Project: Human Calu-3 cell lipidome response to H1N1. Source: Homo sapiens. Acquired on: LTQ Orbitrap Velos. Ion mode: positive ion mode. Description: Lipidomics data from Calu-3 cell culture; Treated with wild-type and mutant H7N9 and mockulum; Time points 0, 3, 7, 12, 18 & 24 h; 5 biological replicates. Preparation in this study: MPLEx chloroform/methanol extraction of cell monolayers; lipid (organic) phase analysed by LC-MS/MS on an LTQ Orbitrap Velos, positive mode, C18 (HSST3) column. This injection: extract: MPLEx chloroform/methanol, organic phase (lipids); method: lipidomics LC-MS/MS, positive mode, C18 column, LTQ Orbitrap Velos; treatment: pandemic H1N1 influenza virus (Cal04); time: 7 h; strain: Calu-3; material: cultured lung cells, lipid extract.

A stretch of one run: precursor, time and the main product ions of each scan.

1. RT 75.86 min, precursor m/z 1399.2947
402.278|8
541.717|14
595.485|10
597.581|16
633.728|9
659.751|19
679.629|8
715.789|13
721.835|8
875.891|15
890.973|12
904.180|9
931.792|11
1028.545|8
1074.396|12
1077.052|16
1100.870|26
1106.185|14
1128.224|18
1173.078|13
1201.993|10
1263.242|21
1273.908|10
1276.114|14
1285.666|11
1310.169|20
1314.665|13
1320.418|11
1336.924|11
1341.370|23
1342.508|24
1345.147|28
1357.107|31
1381.802|40
1382.894|37
1383.538|100

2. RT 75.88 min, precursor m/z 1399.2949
286.984|7
384.698|4
409.334|7
519.734|9
521.534|4
531.252|4
548.818|7
575.802|4
592.787|5
684.624|9
697.628|7
733.766|5
760.556|9
767.894|7
806.627|20
878.609|6
880.839|4
889.826|6
1014.158|5
1022.160|5
1026.530|5
1094.240|5
1200.533|6
1241.242|9
1242.167|5
1289.158|9
1320.042|10
1332.658|5
1335.574|6
1339.284|17
1341.403|7
1345.511|8
1373.001|5
1380.171|15
1381.910|100
1382.601|16

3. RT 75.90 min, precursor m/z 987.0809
267.062|6
328.951|9
424.167|11
426.065|6
448.433|5
450.118|9
551.475|5
574.673|4
600.524|5
601.297|5
615.411|6
648.920|6
661.684|5
687.691|28
689.986|4
707.863|5
715.738|7
806.626|6
811.272|7
852.262|6
888.861|4
901.603|9
910.780|7
923.606|5
924.967|7
926.920|14
927.608|5
928.626|13
941.440|10
948.154|8
950.935|7
955.641|4
968.093|16
968.923|55
970.027|100
970.885|5

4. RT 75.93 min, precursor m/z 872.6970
183.987|100
464.340|6
551.497|4
573.648|4
575.717|5
687.756|4
787.894|4
812.855|3
813.794|8
825.064|6
827.515|4
828.715|3
854.622|24
855.548|32
856.491|3

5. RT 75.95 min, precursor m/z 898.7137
183.987|64
551.541|4
557.374|4
575.668|4
577.609|9
587.790|5
599.599|17
601.494|16
603.537|4
626.653|4
634.601|7
686.835|5
713.606|6
715.836|5
737.754|4
759.882|4
768.715|7
786.990|18
798.815|7
805.189|5
820.593|4
828.765|7
835.089|9
835.913|4
839.019|15
839.924|5
841.154|5
850.423|4
852.695|9
854.750|5
862.965|13
863.995|10
879.953|21
881.100|40
881.774|100
888.887|10

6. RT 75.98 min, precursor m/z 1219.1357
362.756|4
426.291|7
476.451|9
478.395|7
498.457|5
557.647|4
625.563|15
769.956|9
774.880|6
782.894|9
882.911|4
896.224|5
917.958|100
945.936|7
947.160|5
958.174|5
1034.153|5
1076.609|11
1086.655|6
1130.486|3
1144.747|3
1148.000|11
1157.478|6
1161.334|9
1162.445|11
1163.522|8
1175.148|9
1177.487|16
1178.484|8
1187.242|3
1201.052|17
1202.184|18
1216.677|6

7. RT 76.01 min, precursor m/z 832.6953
184.080|100
185.010|17
186.022|9
355.228|9
772.620|5
773.859|6
800.221|3
803.133|3
804.757|4
814.686|8
815.510|7

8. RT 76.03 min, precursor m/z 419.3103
95.084|7
108.962|4
109.100|8
111.116|4
117.068|9
121.099|6
133.828|4
135.079|25
135.113|5
149.021|100
164.944|4
184.088|3
207.241|3
207.962|6
222.973|6
223.088|4
259.181|4
331.952|4
351.902|4
359.051|4
419.312|30

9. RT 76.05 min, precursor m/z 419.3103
85.100|10
127.081|42
149.064|14
261.194|5
270.816|4
275.111|100
289.258|4
293.259|38
297.229|3
359.106|10
361.253|6
363.267|3
401.331|35
402.379|15
410.944|4

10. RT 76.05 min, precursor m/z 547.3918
121.063|6
133.084|7
193.010|40
224.975|4
263.015|13
292.230|3
305.134|100

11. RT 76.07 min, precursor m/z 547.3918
305.099|100
323.080|19
417.322|7
435.238|62
487.322|6
489.304|5
529.517|14
530.441|37

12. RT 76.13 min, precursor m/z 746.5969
184.016|100
547.468|10
605.578|19
728.825|6
729.671|7

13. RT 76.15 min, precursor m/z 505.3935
137.124|4
139.136|4
207.119|5
223.012|6
294.080|8
333.235|5
334.259|4
351.270|4
361.700|4
375.270|6
378.183|5
395.259|5
403.660|5
407.310|4
410.252|6
420.101|7
428.342|7
429.233|12
431.339|5
432.147|4
445.240|25
446.075|23
447.267|33
449.367|4
459.517|7
461.393|4
463.221|7
469.492|9
470.383|7
477.181|4
487.400|100
488.272|58
489.039|4
490.035|7
496.297|13
497.144|22

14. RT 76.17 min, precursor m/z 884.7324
184.009|100
185.042|8
186.084|4
393.449|3
394.300|5
504.437|7
508.565|4
517.626|3
599.789|3
601.617|5
616.910|4
799.987|4
809.910|3
814.048|3
824.612|4
826.334|6
839.121|4
843.217|5
848.107|4
849.010|6
854.277|9
855.907|5
856.573|4
857.484|4
866.630|33
867.860|13

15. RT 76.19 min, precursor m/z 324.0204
137.066|3
263.894|100
264.970|47
278.318|5
288.193|4
289.222|4
305.298|8
306.286|27
307.143|8

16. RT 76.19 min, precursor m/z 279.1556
95.084|39
97.064|11
97.100|12
107.084|10
109.100|40
116.966|16
121.099|26
123.079|23
123.090|14
123.115|19
130.085|12
133.100|11
135.116|17
137.094|13
137.129|12
139.072|12
147.114|10
149.021|100
149.130|12
151.110|10
161.095|8
163.147|12
169.003|9
177.124|9
182.987|9
201.043|74
205.971|25
206.971|11
207.971|21
219.053|53
222.975|19
237.163|9
243.206|11
261.159|31
261.214|14
265.794|8

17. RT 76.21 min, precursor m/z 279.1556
123.090|4
124.950|3
134.952|10
141.180|3
145.017|3
149.018|30
153.097|4
165.084|5
166.969|30
173.097|5
175.129|3
177.109|10
183.098|5
188.186|3
193.209|9
195.176|4
205.041|100
217.241|9
219.037|14
221.152|10
223.266|10
225.061|10
232.118|4
233.178|3
235.187|6
236.227|5
237.173|5
243.099|4
251.299|11
260.204|5
261.225|79
262.236|14

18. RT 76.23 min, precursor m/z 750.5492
184.048|100
185.153|17
186.103|9
361.322|22
362.165|4
364.290|64
387.336|23
390.284|53
392.225|5
493.386|5
511.432|7
533.430|4
537.570|6
562.460|4
564.403|8
565.609|9
568.725|5
581.453|4
586.497|6
603.485|5
609.653|14
689.495|6
690.473|17
692.056|48
692.933|14
693.691|6
705.521|6
707.671|4
713.718|5
714.755|7
718.018|8
720.826|5
721.736|5
732.320|67
733.072|15
733.720|17

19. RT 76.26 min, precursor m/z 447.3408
85.070|6
141.011|57
148.892|7
289.071|100
307.169|22
387.221|5
389.209|6
429.401|11
430.506|4

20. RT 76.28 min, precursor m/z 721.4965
184.007|100
185.071|9
594.550|5
661.503|12
663.435|6
685.266|5
702.943|4
703.722|11

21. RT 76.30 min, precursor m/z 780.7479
121.895|13
146.979|25
184.070|100
207.962|17
243.292|14
249.893|12
251.300|12
393.189|13
398.865|11
404.815|12
698.579|14

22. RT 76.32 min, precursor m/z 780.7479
215.099|9
255.244|20
302.261|15
334.284|9
386.290|8
392.435|17
394.342|12
431.269|9
435.364|13
469.491|8
509.566|13
554.614|10
562.670|12
564.824|9
598.630|13
639.295|19
644.344|12
668.831|18
678.505|9
720.427|17
721.486|100
722.486|30
738.196|31
742.563|10
744.507|16
749.885|15
750.966|8
751.922|15
752.954|18
754.653|21
757.059|13
759.669|25
762.723|70
763.590|57
764.533|17
767.061|9

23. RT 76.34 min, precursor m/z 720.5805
184.040|100
594.556|6
660.553|5
685.666|3
702.509|10
703.539|11

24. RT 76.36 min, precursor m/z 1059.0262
295.299|18
378.670|19
426.265|20
435.180|30
497.949|31
549.393|11
602.741|8
618.360|19
743.183|14
820.949|36
834.138|80
851.297|13
885.882|50
894.813|20
924.264|18
973.710|37
983.262|40
988.573|31
996.907|36
999.022|28
1014.332|17
1021.396|100
1023.034|86
1025.311|41
1027.644|52
1029.484|96
1031.403|30
1037.059|23
1040.902|74
1041.958|64

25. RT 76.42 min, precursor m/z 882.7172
183.989|100
392.366|4
506.485|3
508.390|3
524.595|3
580.442|4
614.425|3
616.629|7
642.909|3
741.746|4
770.769|10
823.023|8
823.732|12
864.775|9
865.831|6
873.952|4

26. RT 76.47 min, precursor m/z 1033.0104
263.084|14
277.190|8
308.272|11
530.420|8
564.634|9
585.544|9
636.685|8
665.426|9
705.949|14
754.764|8
759.973|11
790.857|9
801.027|8
850.697|9
898.224|8
921.089|20
923.706|9
928.713|16
945.604|7
947.718|11
952.806|11
954.182|8
965.359|8
971.147|7
972.635|21
973.699|37
984.075|7
987.101|7
988.312|9
991.234|9
999.817|78
1014.786|27
1015.812|100
1016.680|14
1023.125|13
1024.942|8

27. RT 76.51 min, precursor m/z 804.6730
183.958|100
566.572|5
744.640|4
786.728|4
787.607|3

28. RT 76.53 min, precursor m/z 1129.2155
346.339|14
425.124|8
426.038|8
446.365|5
453.182|10
485.203|5
533.222|8
575.137|13
609.775|9
721.843|14
743.687|18
790.859|31
848.801|5
856.914|12
865.777|25
872.862|18
877.753|16
883.786|5
901.040|35
968.228|7
986.706|20
1031.942|9
1069.524|36
1076.102|41
1078.515|53
1092.699|50
1094.200|15
1095.549|9
1098.129|49
1104.291|34
1111.030|100
1111.653|34
1122.732|13
1124.148|16

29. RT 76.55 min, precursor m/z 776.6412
183.988|100
184.960|4
392.339|13
591.273|7
733.781|5
748.993|5
758.525|11
759.701|5
768.093|4

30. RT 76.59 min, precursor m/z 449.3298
109.025|4
141.062|9
179.031|8
207.183|7
249.117|6
289.212|7
290.270|8
291.163|16
307.125|3
315.348|5
319.358|4
339.354|3
347.346|5
350.228|6
353.249|4
361.255|4
365.349|4
375.194|4
387.283|3
388.948|27
389.775|4
391.147|30
392.409|7
393.262|10
403.439|10
406.271|14
407.306|7
408.260|5
430.746|7
431.455|100
432.391|12
440.367|4
440.980|10

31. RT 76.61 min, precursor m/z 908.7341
184.004|77
298.919|7
429.053|14
431.079|7
504.385|8
509.541|7
563.534|9
607.632|49
609.701|7
611.688|6
622.809|7
625.553|11
635.675|19
640.640|7
656.609|7
663.823|9
665.166|8
725.650|24
743.770|7
760.447|8
768.863|10
789.606|6
793.105|12
797.011|9
848.538|17
849.731|100
850.631|19
865.694|7
872.992|14
876.445|10
877.785|13
880.477|9
882.083|12
890.487|19
891.506|20
899.459|7

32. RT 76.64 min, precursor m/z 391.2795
113.055|27
148.971|81
166.955|14
261.026|25
279.104|100
373.257|6

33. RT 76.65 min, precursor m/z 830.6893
184.004|100

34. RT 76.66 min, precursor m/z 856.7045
183.999|100

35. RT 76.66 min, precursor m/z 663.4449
383.135|10
439.197|49
495.258|100
551.320|16

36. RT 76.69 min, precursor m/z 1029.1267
210.999|8
254.225|11
331.053|11
388.104|9
390.019|14
410.419|7
424.008|11
425.102|12
425.957|11
448.853|8
453.005|16
520.746|8
574.473|11
576.635|10
579.915|8
652.837|7
673.580|10
771.428|17
897.264|19
917.013|7
932.873|8
945.283|10
965.934|15
966.739|11
968.906|28
984.134|14
989.124|11
992.225|30
992.974|13
1000.539|17
1001.360|7
1010.782|61
1011.508|44
1012.249|100
1013.226|8
1020.538|8

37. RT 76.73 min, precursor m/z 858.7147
184.061|100
185.056|19
186.112|4
717.721|4
798.552|4
801.134|3
810.065|4
840.580|18
841.594|20

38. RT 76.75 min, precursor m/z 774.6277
184.008|100
700.454|3
731.797|12
756.753|9

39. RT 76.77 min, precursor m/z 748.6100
184.011|100
185.035|6
364.260|13
385.331|5
563.714|4
688.358|3
690.500|5
730.428|11
731.625|7

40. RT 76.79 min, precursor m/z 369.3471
95.084|21
97.100|8
107.084|7
109.100|23
111.115|4
119.084|6
121.099|13
123.115|12
133.099|9
135.115|28
147.115|38
149.130|16
151.146|5
161.130|33
163.146|8
175.145|16
189.161|12
193.192|4
201.160|6
203.176|11
205.193|6
215.176|14
217.192|5
219.207|5
229.191|7
233.223|9
243.207|12
247.238|7
257.223|9
259.238|12
261.064|4
273.254|6
287.270|8
324.321|5
327.073|76
369.347|100
